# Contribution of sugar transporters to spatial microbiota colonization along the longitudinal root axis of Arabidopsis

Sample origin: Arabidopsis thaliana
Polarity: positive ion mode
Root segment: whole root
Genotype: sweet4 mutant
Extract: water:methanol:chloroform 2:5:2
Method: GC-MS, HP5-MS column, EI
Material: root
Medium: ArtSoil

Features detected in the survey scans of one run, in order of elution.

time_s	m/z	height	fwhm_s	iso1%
960	439.2	2.5e3	11	-
960	384.1	2.2e3	2	-
961	438.2	4.6e3	12	-
961	187.0	4.5e3	3	-
962	437.2	1.1e4	11	-
962	311.1	2.0e3	2	25
963	118.0	2.4e3	6	-
963	146.1	6.1e3	3	-
963	308.1	1.6e4	2	-
963	309.1	6.0e3	4	-
963	310.1	2.4e3	2	-
963	292.1	2.1e3	5	-
963	410.1	2.0e3	2	35
964	66.9	2.1e3	14	-
964	303.1	2.1e3	11	-
964	338.1	2.5e3	1	34
964	175.0	2.9e3	6	-
965	335.1	2.5e3	5	-
965	248.0	6.0e3	5	-
965	376.1	2.1e3	4	-
965	261.1	6.2e3	7	-
965	274.0	2.2e3	4	-
965	351.1	6.6e3	4	36
965	334.1	4.1e3	5	-
965	278.1	2.8e3	4	-
965	318.1	2.0e3	5	-
965	307.1	1.8e4	4	-
965	262.1	1.3e4	5	31
965	277.1	7.3e3	6	-
965	119.0	6.1e3	7	-
965	347.1	2.8e3	8	-
965	466.2	2.7e3	6	-
966	249.1	9.6e3	5	-
966	287.0	3.2e3	5	-
966	106.0	2.4e3	5	-
966	201.0	2.3e3	3	-
966	377.1	1.9e3	4	35
966	157.0	9.6e3	5	-
966	250.0	3.1e3	5	-
966	135.0	2.9e3	8	-
966	189.0	1.6e4	4	-
966	221.1	9.2e3	4	-
966	306.1	8.6e3	5	-
966	291.1	5.3e3	5	-
966	91.0	4.9e3	10	-
966	247.1	4.0e3	4	-
966	333.1	3.2e3	4	-
966	451.2	2.9e3	3	-
966	255.0	2.7e3	5	-
966	317.1	2.4e3	4	-
966	453.2	2.3e3	2	46
966	113.0	2.2e3	6	-
966	97.0	2.1e3	7	-
966	246.0	2.0e3	2	-
966	83.0	1.9e3	8	-
966	133.0	1.6e4	6	-
966	305.1	1.4e4	4	-
966	206.1	1.3e4	4	-
966	163.0	6.9e3	4	18
966	233.0	5.2e3	8	-
966	72.1	4.8e3	12	-
966	345.1	4.4e3	5	-
966	230.1	4.3e3	9	-
966	145.0	3.8e3	5	-
966	150.0	2.2e3	12	-
966	87.0	2.1e3	9	-
966	141.0	2.1e3	9	-
966	331.1	1.3e4	3	-
966	231.1	1.0e4	2	-
966	220.1	9.6e3	2	-
966	229.1	9.6e3	4	-
966	143.0	7.4e3	4	-
966	203.1	6.2e3	2	-
966	332.1	5.8e3	2	-
966	190.0	4.4e3	4	-
966	161.0	3.0e3	4	-
966	222.1	2.8e3	3	-
966	177.0	2.7e3	3	-
966	241.1	2.6e3	2	-
966	293.1	2.5e3	4	30
966	81.0	2.0e3	8	-
966	155.0	3.7e3	3	-
966	346.1	2.0e3	5	-
969	289.1	2.2e3	2	30
974	321.1	1.0e4	2	33
974	143.0	3.5e3	2	-
974	441.2	9.7e3	2	38
974	291.1	8.8e3	2	-
974	189.0	3.9e3	2	-
974	343.1	3.3e3	3	-
974	382.1	2.7e3	2	-
974	203.0	2.3e3	3	-
974	157.0	2.1e3	2	-
974	304.1	2.0e3	2	-
975	129.1	1.5e4	2	-
975	133.0	1.4e4	2	-
975	320.1	1.3e4	2	-
975	103.0	1.3e4	2	13
975	433.2	1.2e4	2	46
975	367.2	1.2e4	2	40
